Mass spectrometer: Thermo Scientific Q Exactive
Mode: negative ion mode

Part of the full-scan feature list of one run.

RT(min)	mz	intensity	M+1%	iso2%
2.52	383.244	2.2e6	-	-
2.52	421.299	2.1e6	-	-
2.52	417.003	2.0e6	-	-
2.52	228.168	2.0e6	-	-
2.52	242.056	1.0e6	-	-
2.52	260.122	9.7e5	-	-
2.52	453.249	9.6e5	-	-
2.52	404.311	2.3e6	-	-
2.52	457.317	1.0e6	-	-
2.52	483.224	1.0e6	-	-
2.52	243.051	9.6e5	-	-
2.52	297.153	9.0e5	-	-
2.53	313.202	5.5e6	-	-
2.53	325.202	3.8e6	-	-
2.53	241.072	2.1e6	-	-
2.53	499.327	1.3e6	-	-
2.53	525.342	9.9e5	-	-
2.53	513.307	9.7e5	-	-
2.53	431.338	8.9e5	-	-
2.53	227.165	1.5e7	-	-
2.53	434.266	9.8e6	28	-
2.53	445.353	9.5e6	30	-
2.53	369.301	4.8e6	30	-
2.53	357.302	4.8e6	26	-
2.53	269.176	3.9e6	19	-
2.53	389.590	3.3e6	-	-
2.53	225.025	2.6e6	-	-
2.53	311.114	2.3e6	-	-
2.53	401.292	2.3e6	-	-
2.53	441.249	2.2e6	-	-
2.53	341.124	2.1e6	-	-
2.53	427.271	2.0e6	-	-
2.53	369.228	1.9e6	-	-
2.53	397.222	1.8e6	-	-
2.53	301.093	1.8e6	-	-
2.53	411.312	1.7e6	-	-
2.53	267.087	1.5e6	-	-
2.53	367.139	1.5e6	-	-
2.53	425.327	1.5e6	-	-
2.53	411.240	1.5e6	-	-
2.53	455.302	1.4e6	-	-
2.53	353.197	1.3e6	-	-
2.53	487.401	1.3e6	-	-
2.53	499.254	1.2e6	-	-
2.53	469.280	1.0e6	-	-
2.53	455.193	9.7e5	-	-
2.53	225.150	9.6e5	-	-
2.53	253.072	9.0e5	-	-
2.54	417.322	1.0e9	25	4
2.54	283.264	9.0e7	19	2
2.54	393.278	3.6e7	22	31
2.54	420.297	1.1e7	-	-
2.54	403.306	1.0e7	-	-
2.54	374.245	7.8e6	29	-
2.54	399.239	3.0e6	29	-
2.54	285.171	3.0e6	-	-
2.54	339.145	2.6e6	-	-
2.54	417.649	2.5e6	-	-
2.54	327.218	2.5e6	-	-
2.54	723.595	2.3e6	-	-
2.54	299.078	2.3e6	-	-
2.54	405.178	2.3e6	-	-
2.54	461.240	2.2e6	-	-
2.54	445.245	2.2e6	-	-
2.54	385.259	2.1e6	-	-
2.54	443.265	1.9e6	-	-
2.54	325.184	1.9e6	-	-
2.54	397.259	1.7e6	-	-
2.54	311.295	1.5e6	-	-
2.54	487.291	1.4e6	-	-
2.54	513.271	1.4e6	-	-
2.54	485.238	1.4e6	-	-
2.54	441.323	1.4e6	-	-
2.54	469.316	1.4e6	-	-
2.54	519.281	1.3e6	-	-
2.54	483.296	1.3e6	-	-
2.54	499.292	1.2e6	-	-
2.54	411.275	1.2e6	-	-
2.54	473.384	1.2e6	-	-
2.54	415.307	1.2e6	-	-
2.54	381.229	1.1e6	-	-
2.54	100.737	9.7e5	-	-
2.54	503.286	9.7e5	-	-
2.54	515.322	9.5e5	-	-
2.54	309.098	9.2e5	-	-
2.54	265.148	9.2e5	-	-
2.54	239.060	7.7e7	3	11
2.54	223.028	2.4e7	-	-
2.54	299.114	8.8e6	15	-
2.54	695.565	5.0e6	45	-
2.54	371.244	4.2e6	28	-
2.54	343.212	3.5e6	-	-
2.54	399.274	2.5e6	-	-
2.54	416.997	2.5e6	-	-
2.54	325.166	2.2e6	-	-
2.54	115.921	2.0e6	-	-
2.54	471.223	1.9e6	-	-
2.54	501.270	1.9e6	-	-
2.54	471.297	1.8e6	-	-
2.54	441.286	1.8e6	-	-
